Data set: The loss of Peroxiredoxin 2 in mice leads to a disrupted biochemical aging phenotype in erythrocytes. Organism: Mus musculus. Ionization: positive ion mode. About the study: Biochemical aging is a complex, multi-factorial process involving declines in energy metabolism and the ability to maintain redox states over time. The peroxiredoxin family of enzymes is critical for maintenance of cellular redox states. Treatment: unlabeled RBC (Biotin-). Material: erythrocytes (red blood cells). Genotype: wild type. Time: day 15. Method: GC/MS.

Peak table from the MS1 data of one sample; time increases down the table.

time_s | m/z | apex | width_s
592 | 300.2 | 7.0e4 | 2
592 | 191.2 | 6.0e4 | 3
592 | 315.2 | 8.5e4 | 3
593 | 133.0 | 7.2e4 | 2
594 | 172.1 | 8.7e4 | 1
595 | 72.2 | 1.1e5 | 3
595 | 191.1 | 7.5e4 | 2
595 | 428.8 | 6.6e4 | 2
595 | 221.1 | 6.5e4 | 2
596 | 208.8 | 6.2e4 | 3
597 | 146.3 | 1.0e5 | 1
597 | 76.2 | 6.1e4 | 4
598 | 96.0 | 7.6e4 | 2
599 | 206.5 | 1.4e5 | 4
599 | 194.2 | 7.2e4 | 1
599 | 281.0 | 8.3e4 | 2
601 | 191.3 | 6.3e4 | 2
601 | 67.2 | 6.7e4 | 1
602 | 65.3 | 7.4e4 | 2
602 | 355.1 | 7.4e4 | 1
602 | 460.3 | 6.6e4 | 1
602 | 313.4 | 6.4e4 | 1
602 | 315.2 | 2.6e5 | 1
602 | 297.9 | 2.1e5 | 1
602 | 210.1 | 2.0e5 | 1
602 | 224.1 | 2.0e5 | 1
602 | 145.5 | 2.0e5 | 2
602 | 191.2 | 1.7e5 | 1
602 | 209.1 | 1.6e5 | 1
602 | 143.1 | 1.6e5 | 1
602 | 389.3 | 1.4e5 | 1
602 | 86.0 | 1.4e5 | 1
602 | 459.3 | 1.3e5 | 1
602 | 119.1 | 1.2e5 | 1
602 | 285.2 | 9.3e4 | 1
602 | 222.6 | 9.2e4 | 1
602 | 223.3 | 9.2e4 | 1
602 | 159.2 | 8.0e4 | 1
602 | 297.2 | 7.6e4 | 1
602 | 193.0 | 7.4e4 | 1
602 | 312.2 | 7.1e4 | 2
602 | 105.0 | 7.0e4 | 1
602 | 314.3 | 6.9e4 | 2
602 | 161.1 | 6.6e4 | 1
602 | 157.7 | 6.1e4 | 2
602 | 117.0 | 2.8e5 | 1
602 | 203.2 | 2.4e5 | 1
602 | 328.1 | 2.3e5 | 2
602 | 213.2 | 2.2e5 | 1
602 | 58.1 | 2.1e5 | 1
602 | 90.8 | 2.1e5 | 2
602 | 77.1 | 2.1e5 | 2
602 | 160.1 | 2.1e5 | 1
602 | 303.1 | 1.9e5 | 1
602 | 115.1 | 1.9e5 | 1
602 | 215.1 | 1.8e5 | 1
602 | 116.0 | 1.8e5 | 1
602 | 212.2 | 1.8e5 | 2
602 | 145.0 | 1.7e5 | 2
602 | 102.1 | 1.7e5 | 1
602 | 214.2 | 1.6e5 | 1
602 | 210.3 | 1.5e5 | 2
602 | 63.0 | 1.4e5 | 1
602 | 90.1 | 1.4e5 | 1
602 | 135.0 | 1.3e5 | 1
602 | 57.1 | 1.3e5 | 1
602 | 174.3 | 1.2e5 | 1
602 | 55.1 | 1.2e5 | 1
602 | 118.0 | 1.2e5 | 1
602 | 134.0 | 1.2e5 | 1
602 | 196.1 | 1.2e5 | 1
602 | 163.1 | 1.2e5 | 1
602 | 144.3 | 1.1e5 | 1
602 | 70.1 | 1.1e5 | 1
602 | 61.1 | 1.1e5 | 1
602 | 329.1 | 1.0e5 | 1
602 | 98.4 | 1.0e5 | 1
602 | 327.2 | 9.8e4 | 1
602 | 153.2 | 9.6e4 | 1
602 | 169.3 | 9.5e4 | 1
602 | 194.2 | 9.2e4 | 1
602 | 330.2 | 8.6e4 | 1
602 | 176.2 | 8.0e4 | 1
602 | 175.2 | 7.7e4 | 1
602 | 283.2 | 6.6e4 | 1
602 | 189.8 | 6.4e4 | 2
602 | 93.3 | 6.4e4 | 2
602 | 78.0 | 6.2e4 | 1
602 | 88.1 | 6.2e4 | 1
602 | 158.3 | 6.1e4 | 1
602 | 89.1 | 2.8e5 | 1
602 | 191.0 | 1.9e5 | 1
602 | 124.3 | 1.7e5 | 1
602 | 114.3 | 9.8e4 | 2
602 | 222.1 | 9.7e4 | 2
602 | 128.7 | 8.7e4 | 1
602 | 69.0 | 7.5e4 | 4
602 | 238.3 | 7.3e4 | 1
602 | 60.1 | 7.1e4 | 1
602 | 104.0 | 6.9e4 | 2
